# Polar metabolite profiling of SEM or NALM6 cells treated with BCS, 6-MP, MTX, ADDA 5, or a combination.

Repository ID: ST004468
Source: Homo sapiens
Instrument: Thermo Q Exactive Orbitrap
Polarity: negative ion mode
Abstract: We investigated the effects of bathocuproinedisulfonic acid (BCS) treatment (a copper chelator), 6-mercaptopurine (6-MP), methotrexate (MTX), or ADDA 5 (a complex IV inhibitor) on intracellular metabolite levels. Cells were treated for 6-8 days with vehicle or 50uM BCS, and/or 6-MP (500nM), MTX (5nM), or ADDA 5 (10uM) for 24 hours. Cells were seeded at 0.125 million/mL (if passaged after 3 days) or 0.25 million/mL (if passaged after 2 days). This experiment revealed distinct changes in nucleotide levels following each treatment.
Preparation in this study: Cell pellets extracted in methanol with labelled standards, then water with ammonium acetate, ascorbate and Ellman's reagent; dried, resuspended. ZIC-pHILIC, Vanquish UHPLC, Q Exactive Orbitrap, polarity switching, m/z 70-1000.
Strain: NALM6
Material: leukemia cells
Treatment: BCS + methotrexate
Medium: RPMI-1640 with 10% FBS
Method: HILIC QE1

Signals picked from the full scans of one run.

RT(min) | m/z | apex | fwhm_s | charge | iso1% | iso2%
6.84 | 387.067 | 3.7e5 | 8 | - | - | -
6.84 | 290.057 | 3.6e5 | 6 | - | - | -
6.84 | 247.027 | 3.6e5 | 6 | - | - | -
6.84 | 353.019 | 3.5e5 | 11 | - | - | -
6.84 | 279.037 | 3.5e5 | 5 | - | - | -
6.84 | 325.024 | 3.3e5 | 10 | - | - | -
6.84 | 380.065 | 3.3e5 | 5 | - | - | -
6.86 | 275.014 | 1.1e6 | 6 | 1 | 11 | -
6.86 | 362.994 | 8.6e5 | 5 | 1 | 21 | -
6.86 | 274.001 | 6.9e5 | 6 | - | - | -
6.86 | 275.980 | 6.5e5 | 6 | - | - | -
6.86 | 269.039 | 6.4e5 | 5 | - | - | -
6.86 | 410.961 | 4.5e5 | 5 | - | - | -
6.86 | 665.122 | 4.0e5 | 6 | 1 | 44 | -
6.86 | 261.967 | 3.9e5 | 4 | - | - | -
6.86 | 332.064 | 3.7e5 | 6 | - | - | -
6.87 | 89.025 | 3.1e6 | 24 | - | - | -
6.87 | 329.073 | 9.7e5 | 6 | - | - | -
6.87 | 72.993 | 5.8e5 | 16 | - | - | -
6.87 | 74.025 | 5.7e5 | 19 | - | - | -
6.87 | 331.556 | 4.7e5 | 7 | - | - | -
6.87 | 144.030 | 4.2e5 | 16 | - | - | -
6.89 | 327.058 | 4.3e6 | 6 | 1 | 13 | -
6.89 | 350.976 | 2.3e6 | 5 | 1 | 9 | 7
6.89 | 71.014 | 1.2e6 | 6 | - | - | -
6.89 | 272.003 | 6.2e5 | 3 | - | - | -
6.89 | 82.030 | 5.9e5 | 45 | - | - | -
6.92 | 135.025 | 2.8e6 | 16 | - | - | -
6.95 | 308.067 | 5.3e6 | 3 | - | - | -
6.95 | 349.040 | 5.0e6 | 3 | 1 | 11 | 6
6.95 | 341.019 | 4.1e6 | 3 | 1 | 11 | -
6.95 | 154.981 | 3.7e6 | 6 | - | - | -
6.95 | 106.996 | 3.7e6 | 18 | - | - | -
6.95 | 321.045 | 3.6e6 | 3 | 1 | 11 | -
6.95 | 363.038 | 3.4e6 | 3 | - | - | -
6.95 | 291.053 | 3.1e6 | 3 | 1 | 10 | 58
6.95 | 261.967 | 3.1e6 | 3 | - | - | -
6.95 | 138.002 | 2.7e6 | 6 | - | - | -
6.95 | 313.024 | 2.5e6 | 3 | - | - | -
6.95 | 202.036 | 2.2e6 | 27 | - | - | -
6.95 | 229.977 | 2.2e6 | 3 | 1 | 8 | -
6.95 | 369.014 | 2.0e6 | 3 | 1 | 21 | -
6.95 | 229.959 | 2.0e6 | 3 | - | - | -
6.95 | 201.982 | 1.9e6 | 5 | - | - | -
6.95 | 276.988 | 1.7e6 | 3 | - | - | -
6.95 | 233.972 | 1.6e6 | 3 | - | - | -
6.95 | 410.961 | 1.5e6 | 3 | 1 | 15 | -
6.95 | 291.084 | 1.5e6 | 4 | - | - | -
6.95 | 323.008 | 1.4e6 | 11 | - | - | -
6.95 | 426.938 | 1.4e6 | 3 | 1 | 13 | 14
6.95 | 382.966 | 1.3e6 | 3 | - | - | -
6.95 | 275.980 | 1.2e6 | 4 | - | - | -
6.95 | 260.994 | 1.1e6 | 3 | - | - | -
6.95 | 353.054 | 1.1e6 | 3 | - | - | -
6.95 | 185.987 | 1.1e6 | 11 | - | - | -
6.95 | 262.063 | 1.0e6 | 3 | - | - | -
6.95 | 185.969 | 1.0e6 | 6 | - | - | -
6.95 | 277.057 | 9.7e5 | 6 | - | - | -
6.95 | 381.049 | 9.3e5 | 3 | - | - | -
6.95 | 198.004 | 9.2e5 | 8 | - | - | -
6.95 | 303.975 | 9.1e5 | 5 | - | - | -
6.95 | 123.015 | 8.9e5 | 8 | - | - | -
6.95 | 365.053 | 8.8e5 | 3 | - | - | -
6.95 | 362.042 | 8.6e5 | 3 | - | - | -
6.95 | 230.067 | 8.6e5 | 3 | - | - | -
6.95 | 277.038 | 8.6e5 | 3 | - | - | -
6.95 | 247.046 | 8.0e5 | 7 | - | - | -
6.95 | 293.069 | 7.7e5 | 3 | - | - | -
6.95 | 295.013 | 7.6e5 | 8 | - | - | -
6.95 | 135.039 | 7.4e5 | 10 | - | - | -
6.95 | 487.041 | 7.4e5 | 5 | 1 | 47 | -
6.95 | 249.043 | 7.2e5 | 4 | - | - | -
6.95 | 273.073 | 7.1e5 | 15 | 1 | 27 | -
6.95 | 322.981 | 6.9e5 | 3 | - | - | -
6.95 | 418.996 | 6.4e5 | 5 | - | - | -
6.95 | 371.030 | 6.2e5 | 3 | - | - | -
6.95 | 151.051 | 6.2e5 | 21 | - | - | -
6.95 | 290.057 | 6.0e5 | 5 | - | - | -
6.95 | 125.025 | 5.8e5 | 6 | - | - | -
6.95 | 356.111 | 5.7e5 | 3 | - | - | -
6.95 | 167.989 | 5.5e5 | 8 | - | - | -
6.95 | 426.955 | 5.5e5 | 5 | - | - | -
6.95 | 459.046 | 5.4e5 | 12 | - | - | -
6.95 | 245.031 | 5.3e5 | 3 | - | - | -
6.95 | 317.994 | 5.3e5 | 5 | - | - | -
6.95 | 261.981 | 5.1e5 | 5 | - | - | -
6.95 | 373.948 | 5.1e5 | 3 | - | - | -
6.95 | 231.032 | 5.1e5 | 4 | - | - | -
6.95 | 446.991 | 5.0e5 | 4 | - | - | -
6.95 | 247.063 | 5.0e5 | 5 | - | - | -
6.95 | 247.027 | 4.9e5 | 4 | - | - | -
6.95 | 437.075 | 4.9e5 | 7 | - | - | -
6.95 | 177.031 | 4.8e5 | 24 | - | - | -
6.95 | 124.988 | 4.5e5 | 6 | - | - | -
6.95 | 226.047 | 4.4e5 | 10 | - | - | -
6.95 | 120.999 | 4.4e5 | 5 | - | - | -
6.95 | 353.009 | 4.2e5 | 5 | - | - | -
6.95 | 315.034 | 4.1e5 | 3 | - | - | -
6.95 | 108.022 | 3.9e5 | 18 | - | - | -
6.95 | 641.945 | 3.9e5 | 5 | - | - | -
